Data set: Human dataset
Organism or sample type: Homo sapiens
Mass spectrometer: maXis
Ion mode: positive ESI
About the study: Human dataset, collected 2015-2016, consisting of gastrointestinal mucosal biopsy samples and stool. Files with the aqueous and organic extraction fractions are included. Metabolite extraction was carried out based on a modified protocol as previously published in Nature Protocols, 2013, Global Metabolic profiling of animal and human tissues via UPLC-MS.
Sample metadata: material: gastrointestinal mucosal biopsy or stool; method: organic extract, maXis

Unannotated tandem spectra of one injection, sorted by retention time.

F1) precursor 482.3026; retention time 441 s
[111.1107, 112],
[155.0000, 152],
[194.0032, 117],
[308.3194, 728],
[309.3222, 159],
[310.2972, 261],
[339.2757, 199],
[341.2906, 1000],
[341.3607, 110],
[342.2941, 264],
[423.2252, 121],
[462.3033, 119],
[479.3058, 134],
[480.3170, 210]

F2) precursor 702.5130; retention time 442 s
[107.0802, 137],
[184.0633, 741],
[247.2283, 119],
[297.1418, 140],
[308.2932, 122],
[311.2423, 149],
[313.2565, 220],
[314.2584, 117],
[339.2733, 1000],
[340.2763, 187],
[364.2461, 215],
[390.2645, 122],
[561.5051, 105],
[700.4899, 114]

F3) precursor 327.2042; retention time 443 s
[113.0912, 109],
[139.0963, 111],
[149.9480, 109],
[152.0292, 113],
[157.1400, 135],
[163.1315, 109],
[182.0493, 120],
[215.8709, 224],
[220.8921, 135],
[232.8462, 142],
[233.0950, 127],
[265.2301, 175],
[310.2935, 113],
[327.2045, 1000]

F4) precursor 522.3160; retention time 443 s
[104.1005, 170],
[169.0489, 125],
[173.0054, 140],
[177.1531, 99],
[181.0182, 170],
[184.0596, 578],
[211.8374, 107],
[321.1905, 151],
[341.2774, 301],
[350.3141, 192],
[381.3068, 1000],
[382.3110, 124],
[392.1923, 105],
[522.3138, 161]

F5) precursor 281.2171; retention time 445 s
[93.0572, 94],
[107.0741, 103],
[110.0933, 104],
[121.0204, 110],
[121.0876, 96],
[122.0168, 137],
[135.1057, 97],
[136.1026, 99],
[141.0042, 96],
[149.0067, 1000],
[150.0093, 151],
[166.0588, 99],
[170.8495, 104],
[227.8399, 94]

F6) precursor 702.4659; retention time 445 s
[184.0529, 877],
[185.0549, 117],
[266.2527, 82],
[279.2367, 190],
[313.2409, 147],
[339.2537, 1000],
[340.2564, 234],
[364.2229, 107],
[365.2225, 148],
[478.2810, 83],
[561.4656, 108],
[562.4636, 99],
[563.4754, 129],
[643.2883, 93]

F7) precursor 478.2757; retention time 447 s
[125.1678, 260],
[135.0996, 242],
[162.9951, 270],
[169.0063, 249],
[171.0989, 242],
[199.0664, 242],
[225.1741, 245],
[308.2974, 349],
[310.2690, 516],
[326.3014, 370],
[339.2496, 1000],
[341.2661, 552],
[462.2878, 438],
[478.2740, 438]

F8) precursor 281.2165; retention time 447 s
[54.0849, 103],
[107.0761, 165],
[109.0860, 190],
[133.0861, 107],
[134.0763, 101],
[135.1011, 103],
[149.0061, 1000],
[150.0101, 185],
[151.0087, 104],
[156.8714, 109],
[175.8769, 98],
[187.1094, 107],
[205.1687, 111],
[217.8435, 98]

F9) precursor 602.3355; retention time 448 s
[121.0923, 182],
[129.0414, 302],
[141.0454, 598],
[151.0623, 180],
[154.9959, 207],
[165.0780, 193],
[173.0103, 200],
[184.0562, 313],
[211.0807, 493],
[215.0736, 1000],
[239.1046, 187],
[302.1176, 216],
[321.2119, 289],
[390.2448, 222]

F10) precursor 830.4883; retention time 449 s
[146.9710, 114],
[184.0586, 724],
[185.0626, 224],
[238.1074, 95],
[317.0720, 95],
[505.3128, 133],
[553.2180, 100],
[647.4343, 886],
[648.4390, 466],
[649.4459, 194],
[771.4223, 919],
[772.4221, 453],
[773.4344, 167],
[830.4874, 1000]

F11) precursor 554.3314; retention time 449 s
[98.9805, 77],
[155.0061, 183],
[173.0161, 139],
[260.0443, 43],
[295.2872, 40],
[369.3271, 1000],
[370.3293, 273],
[382.3212, 119],
[383.3247, 51],
[449.2893, 46]

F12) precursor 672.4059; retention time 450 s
[124.9934, 49],
[146.9782, 205],
[184.0679, 1000],
[185.0729, 79],
[339.2712, 40],
[375.1884, 43],
[467.3584, 71],
[489.3410, 393],
[490.3474, 186],
[491.3468, 61],
[533.3729, 44],
[613.3295, 262],
[614.3384, 85],
[672.4020, 100]

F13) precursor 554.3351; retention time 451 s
[98.9813, 83],
[155.0062, 149],
[173.0170, 121],
[369.3288, 1000],
[370.3325, 189],
[371.3365, 40],
[382.3234, 118]

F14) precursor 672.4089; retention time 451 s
[109.1003, 91],
[124.9967, 71],
[146.9793, 110],
[184.0689, 1000],
[185.0724, 120],
[373.2224, 63],
[467.3637, 79],
[478.3198, 49],
[489.3441, 473],
[490.3509, 182],
[491.3465, 60],
[613.3356, 292],
[614.3336, 182],
[672.4083, 207]

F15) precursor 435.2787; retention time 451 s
[109.1001, 141],
[112.9978, 660],
[123.1157, 129],
[136.9954, 111],
[137.1276, 111],
[169.0226, 1000],
[171.0283, 126],
[184.0696, 163],
[185.0046, 105],
[306.2824, 88],
[321.2053, 89],
[321.2338, 160],
[419.2447, 93],
[433.2798, 221]

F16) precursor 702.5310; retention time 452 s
[95.0819, 98],
[123.1135, 126],
[149.1281, 97],
[155.0048, 106],
[184.0687, 1000],
[185.0756, 128],
[279.2604, 99],
[308.2866, 98],
[313.2639, 311],
[314.2720, 99],
[339.2815, 812],
[340.2853, 229],
[364.2546, 163],
[517.3779, 116]

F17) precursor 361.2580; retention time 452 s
[109.1018, 108],
[111.0436, 148],
[119.0832, 100],
[127.9991, 125],
[156.8568, 107],
[163.0105, 140],
[181.0221, 118],
[186.2126, 115],
[187.2312, 99],
[215.1358, 99],
[226.1605, 120],
[324.3481, 163],
[349.8751, 105],
[361.2572, 1000]

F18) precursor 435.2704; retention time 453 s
[112.9935, 687],
[113.0123, 98],
[124.9933, 81],
[132.9923, 87],
[162.0931, 64],
[168.9879, 65],
[169.0190, 1000],
[173.0055, 88],
[176.9903, 62],
[184.0668, 95],
[239.1374, 101],
[273.0302, 66],
[321.1991, 139],
[339.2079, 147]

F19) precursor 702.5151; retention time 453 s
[135.1115, 199],
[184.0663, 1000],
[185.0654, 107],
[247.2349, 119],
[265.2395, 163],
[266.2734, 146],
[279.2573, 271],
[313.2599, 193],
[314.2644, 135],
[339.2759, 850],
[340.2810, 187],
[341.2831, 177],
[438.2785, 143],
[561.5072, 204]

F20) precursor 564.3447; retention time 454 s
[99.0392, 81],
[129.0515, 103],
[173.0733, 1000],
[222.0037, 79],
[294.3062, 217],
[307.2878, 198],
[325.1675, 70],
[363.2978, 70],
[390.2709, 78],
[392.2745, 193],
[424.3425, 141],
[425.3427, 78],
[443.2352, 76],
[461.2426, 104]

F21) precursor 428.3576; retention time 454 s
[124.9920, 209],
[133.0568, 114],
[144.0970, 130],
[153.0144, 101],
[163.0069, 175],
[169.0078, 113],
[174.9836, 141],
[184.0645, 246],
[198.9948, 116],
[269.2629, 112],
[311.2804, 187],
[341.2582, 120],
[369.2820, 212],
[428.3563, 1000]

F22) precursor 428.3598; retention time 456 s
[144.0993, 112],
[160.9899, 65],
[166.0541, 68],
[184.0666, 70],
[198.9938, 71],
[219.2000, 66],
[267.2594, 109],
[319.1798, 76],
[369.2898, 251],
[370.2867, 90],
[371.2921, 68],
[419.2472, 71],
[420.2591, 69],
[428.3602, 1000]

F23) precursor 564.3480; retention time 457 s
[133.0589, 89],
[155.0031, 163],
[173.0749, 1000],
[174.0795, 134],
[184.0663, 59],
[278.0735, 80],
[294.3053, 256],
[295.3102, 73],
[307.2878, 111],
[319.1855, 108],
[377.2526, 62],
[392.2822, 152],
[425.3481, 68],
[461.2465, 78]

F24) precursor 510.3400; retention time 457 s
[338.3304, 179],
[369.3241, 1000],
[370.3268, 287],
[371.3302, 50]

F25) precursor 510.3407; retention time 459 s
[155.0040, 50],
[338.3307, 172],
[369.3246, 1000],
[370.3274, 272],
[371.3315, 42]

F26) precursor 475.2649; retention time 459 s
[134.9776, 152],
[176.9853, 135],
[191.0020, 37],
[209.0119, 118],
[215.9485, 41],
[337.2638, 62],
[341.2942, 526],
[342.2979, 84],
[343.3058, 83],
[381.2845, 171],
[443.2280, 38],
[444.2427, 38],
[457.2589, 55],
[475.2638, 1000]

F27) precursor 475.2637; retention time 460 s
[134.9762, 218],
[176.9864, 42],
[186.9410, 42],
[209.0106, 166],
[215.9499, 39],
[247.2180, 46],
[341.2336, 44],
[341.2913, 537],
[342.2953, 83],
[381.2826, 138],
[443.2337, 55],
[457.2525, 42],
[457.3034, 40],
[475.2639, 1000]

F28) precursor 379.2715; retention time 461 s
[105.0656, 578],
[119.0804, 1000],
[121.0960, 657],
[131.0807, 672],
[133.0972, 547],
[135.1110, 457],
[145.0959, 531],
[147.1111, 844],
[161.1270, 480],
[171.1100, 774],
[185.1253, 721],
[203.1716, 771],
[269.2168, 969],
[287.2262, 554]

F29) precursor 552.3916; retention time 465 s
[104.1032, 185],
[124.9980, 46],
[173.0172, 43],
[184.0686, 1000],
[185.0711, 69],
[369.3251, 154],
[370.3304, 43],
[534.3780, 44],
[552.3915, 284]

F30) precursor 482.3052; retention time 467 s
[119.0789, 120],
[137.0901, 190],
[147.1121, 118],
[155.0050, 125],
[184.0650, 125],
[229.9247, 122],
[310.2964, 527],
[339.2759, 235],
[340.2849, 192],
[340.9349, 153],
[341.2898, 1000],
[342.2957, 305],
[342.3752, 139],
[406.3704, 130]
